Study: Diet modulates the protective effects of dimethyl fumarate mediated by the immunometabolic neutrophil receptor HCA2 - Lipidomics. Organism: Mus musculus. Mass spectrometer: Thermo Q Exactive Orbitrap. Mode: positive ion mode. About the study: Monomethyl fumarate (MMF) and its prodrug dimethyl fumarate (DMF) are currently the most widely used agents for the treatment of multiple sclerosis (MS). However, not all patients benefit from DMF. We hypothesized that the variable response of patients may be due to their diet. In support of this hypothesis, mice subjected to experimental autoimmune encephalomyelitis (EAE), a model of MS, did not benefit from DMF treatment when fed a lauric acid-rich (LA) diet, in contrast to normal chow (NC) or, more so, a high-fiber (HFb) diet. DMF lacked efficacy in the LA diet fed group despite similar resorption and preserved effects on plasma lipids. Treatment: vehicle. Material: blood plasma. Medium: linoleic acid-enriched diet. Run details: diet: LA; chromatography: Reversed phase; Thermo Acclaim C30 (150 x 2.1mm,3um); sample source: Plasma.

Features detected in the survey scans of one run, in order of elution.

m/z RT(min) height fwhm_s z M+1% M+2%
628.432 5.84 5.5e6 14 1 30 -
776.580 5.84 5.0e6 12 1 47 -
798.563 5.84 3.1e6 14 1 60 -
338.341 5.84 1.5e6 9 - - -
613.384 5.84 1.5e6 12 - - -
740.445 5.84 1.5e6 15 1 39 -
688.431 5.84 9.9e5 12 - - -
1075.705 5.84 6.3e5 27 - - -
833.048 5.84 6.1e5 51 2 124 -
915.101 5.84 5.8e5 34 - - -
846.563 5.84 4.7e5 22 - - -
806.568 5.84 4.6e5 14 - - -
888.584 5.84 4.0e5 49 2 60 -
800.029 5.84 3.7e5 59 - - -
577.444 5.84 3.4e5 11 - - -
921.601 5.84 3.2e5 49 - - -
1184.770 5.84 3.1e5 30 - - -
1081.707 5.84 3.0e5 27 - - -
1169.424 5.84 3.0e5 25 - - -
900.092 5.84 3.0e5 22 - - -
840.457 5.84 3.0e5 11 - - -
1110.721 5.84 2.8e5 34 - - -
837.802 5.84 2.5e5 24 - - -
887.573 5.84 2.3e5 49 - - -
1168.416 5.84 2.2e5 26 3 135 -
1345.768 5.89 1.9e6 11 1 42 -
802.595 5.89 1.2e6 17 1 49 -
1367.750 5.89 9.9e5 8 - - -
772.548 5.89 7.7e5 29 1 43 -
833.299 5.89 7.4e5 27 2 81 -
1362.793 5.89 6.7e5 11 - - -
844.306 5.89 6.6e5 27 2 57 -
855.565 5.89 5.4e5 55 2 67 -
825.582 5.89 4.6e5 22 1 82 -
794.532 5.89 4.0e5 24 - - -
763.497 5.89 4.0e5 11 - - -
767.511 5.89 4.0e5 46 - - -
801.035 5.89 3.4e5 35 - - -
891.576 5.89 3.0e5 69 - - -
859.311 5.89 2.4e5 43 - - -
602.415 5.94 3.6e6 13 1 34 -
698.473 5.94 2.8e6 13 - - -
665.496 5.94 8.0e5 17 - - -
855.313 5.94 5.7e5 51 2 61 -
778.267 5.94 5.6e5 44 2 48 -
811.035 5.94 4.5e5 52 1 72 -
823.048 5.94 4.5e5 29 - - -
866.571 5.94 4.2e5 53 2 90 -
866.319 5.94 4.2e5 56 - - -
543.342 5.94 3.5e5 11 - - -
632.465 5.94 3.3e5 16 1 45 -
1090.713 5.94 3.2e5 18 - - -
881.072 5.94 2.9e5 52 2 130 -
957.295 5.94 2.8e5 36 - - -
891.826 5.94 2.6e5 8 - - -
309.278 5.94 2.5e5 82 - - -
898.588 5.94 2.4e5 53 3 84 -
1067.032 5.94 2.4e5 33 - - -
871.074 5.94 2.4e5 35 - - -
1076.373 5.94 2.2e5 18 1 70 -
927.944 5.94 2.1e5 36 3 182 -
1155.753 5.94 2.1e5 24 - - -
676.491 5.98 9.8e6 15 1 40 9
748.489 5.98 1.3e6 13 1 41 -
822.293 5.98 7.6e5 44 1 47 -
811.287 5.98 6.9e5 46 2 61 -
1046.687 5.98 6.4e5 34 - - -
1061.364 5.98 4.4e5 31 - - -
834.055 5.98 3.8e5 28 2 83 -
778.016 5.98 3.6e5 53 - - -
1060.693 5.98 3.6e5 43 1 92 -
756.254 5.98 3.5e5 45 - - -
766.460 5.98 2.9e5 13 - - -
1184.434 5.98 2.8e5 44 - - -
1095.710 5.98 2.4e5 60 3 154 -
1111.058 5.98 2.3e5 20 - - -
1125.736 5.98 2.3e5 23 3 124 -
1023.006 5.98 2.3e5 28 - - -
1008.666 5.98 2.3e5 33 - - -
993.992 5.98 2.1e5 32 - - -
726.507 6.02 6.5e6 11 1 44 10
800.531 6.02 5.8e5 28 1 41 -
767.261 6.02 4.3e5 40 - - -
1215.721 6.02 4.2e5 11 1 55 -
756.506 6.02 2.9e5 39 2 56 -
666.494 6.07 6.7e5 11 - - -
789.274 6.07 6.2e5 39 2 55 -
800.280 6.07 5.6e5 49 2 66 -
1037.682 6.07 2.2e5 28 - - -
811.538 6.10 5.8e5 47 2 57 -
789.525 6.10 5.6e5 41 2 59 -
1047.359 6.10 3.6e5 38 1 57 -
1076.039 6.10 3.1e5 33 1 64 -
801.287 6.10 3.1e5 27 2 64 -
604.460 6.10 2.7e5 10 - - -
1022.670 6.10 2.2e5 35 - - -
1008.332 6.10 2.1e5 27 1 47 -
1023.342 6.10 2.0e5 16 - - -
1001.993 6.12 7.9e5 48 3 149 -
1016.669 6.12 6.4e5 32 3 167 -
1031.343 6.12 5.5e5 33 3 165 -
562.450 6.12 5.4e5 9 1 34 -
1061.029 6.12 4.8e5 39 1 69 28
1046.018 6.12 4.6e5 45 3 150 -
1047.023 6.12 4.5e5 31 1 72 -
778.518 6.12 4.3e5 42 2 55 -
1047.696 6.12 3.3e5 20 3 97 -
745.499 6.12 2.6e5 34 - - -
780.554 6.16 1.2e6 12 1 48 -
475.297 6.16 2.8e5 7 - - -
592.460 6.16 2.8e5 9 - - -
767.009 6.16 2.8e5 53 1 66 -
649.528 6.19 2.0e6 12 1 39 8
987.318 6.19 7.2e5 49 3 158 -
671.510 6.19 6.3e5 11 1 44 -
988.322 6.19 6.1e5 42 3 91 -
804.543 6.19 2.9e5 9 1 37 -
973.312 6.22 1.0e6 39 - - -
987.987 6.22 9.6e5 37 1 51 16
792.476 6.22 5.5e5 13 1 46 -
949.633 6.22 2.0e5 34 3 95 -
724.489 6.25 2.3e6 14 1 41 -
661.528 6.27 5.1e6 12 1 43 9
683.510 6.27 1.5e6 12 1 43 9
693.555 6.27 7.9e5 12 1 41 -
972.643 6.27 7.6e5 59 3 151 -
957.967 6.27 7.6e5 51 3 158 -
495.441 6.27 3.8e5 10 1 41 -
774.565 6.31 1.4e6 24 1 47 -
606.476 6.31 7.2e5 11 1 35 -
973.647 6.31 6.3e5 58 3 92 -
588.466 6.31 2.9e5 11 1 33 -
650.441 6.31 2.6e5 11 1 41 -
628.458 6.31 2.3e5 11 1 37 -
745.248 6.31 2.3e5 40 2 55 -
806.572 6.34 3.4e5 18 1 58 -
699.544 6.34 3.3e5 14 1 47 -
428.389 6.36 7.4e5 9 1 28 -
928.617 6.36 5.8e5 64 1 81 -
958.972 6.36 5.6e5 46 - - -
959.308 6.36 4.6e5 33 3 96 -
521.457 6.36 4.4e5 15 1 29 -
446.399 6.36 4.3e5 9 1 32 -
706.547 6.40 6.5e5 11 1 48 -
526.483 6.40 5.1e5 9 1 39 -
852.555 6.40 3.4e5 17 1 62 -
544.494 6.40 2.7e5 9 1 35 -
1558.846 6.40 2.5e5 8 1 77 33
664.492 6.43 8.7e5 13 1 54 -
686.183 6.43 7.0e5 10 1 67 49
943.292 6.43 6.9e5 52 3 147 -
914.611 6.43 6.3e5 38 - - -
1138.758 6.43 4.6e5 10 1 71 30
1159.686 6.43 3.2e5 10 1 82 -
1380.763 6.43 2.8e5 9 1 66 23
1536.866 6.43 2.5e5 11 1 97 48
1143.712 6.43 2.5e5 9 1 74 -
691.539 6.46 2.8e6 12 1 41 -
713.521 6.46 6.5e5 12 1 39 -
579.460 6.46 6.1e5 28 1 33 -
913.941 6.46 5.7e5 55 - - -
1358.781 6.46 4.7e5 11 1 79 35
601.442 6.46 3.3e5 26 1 30 -
804.606 6.46 2.6e5 14 1 40 -
752.523 6.50 2.3e6 13 1 48 -
928.951 6.50 9.4e5 42 1 40 -
571.472 6.50 6.5e5 12 1 42 -
618.477 6.50 2.3e5 17 1 33 -
620.430 6.53 1.3e6 10 1 33 -
598.448 6.53 9.1e5 10 1 34 -
856.513 6.53 8.7e5 10 1 58 16
929.286 6.53 7.7e5 39 1 49 -
899.266 6.53 4.3e5 63 3 141 -
687.544 6.53 4.0e5 20 1 38 -
626.216 6.53 3.5e5 8 1 60 36
853.485 6.53 3.4e5 12 1 40 -
774.508 6.53 3.4e5 13 1 45 -
688.417 6.53 3.2e5 8 1 36 -
848.529 6.53 3.1e5 10 1 46 -
930.631 6.53 3.0e5 16 - - -
878.496 6.53 2.4e5 10 - - -
847.690 6.53 2.2e5 10 1 51 -
875.467 6.53 2.1e5 12 1 60 -
576.466 6.55 2.9e6 10 1 34 5
722.533 6.55 1.4e6 31 - - -
914.276 6.55 7.5e5 40 1 38 20
558.455 6.55 5.4e5 10 1 33 -
690.507 6.55 5.2e5 13 1 45 -
914.945 6.55 3.7e5 35 1 66 -
900.270 6.55 3.1e5 35 1 53 -
620.465 6.55 3.0e5 13 1 41 -
915.619 6.55 2.9e5 26 3 84 -
756.405 6.55 2.6e5 8 - - -
855.908 6.55 2.5e5 39 - - -
900.607 6.55 2.2e5 28 1 41 -
705.555 6.55 2.0e5 10 - - -
592.470 6.60 1.1e6 16 1 34 7
884.590 6.60 4.2e5 45 3 134 -
843.659 6.60 3.3e5 11 1 57 24
1076.811 6.60 2.4e5 7 1 58 -
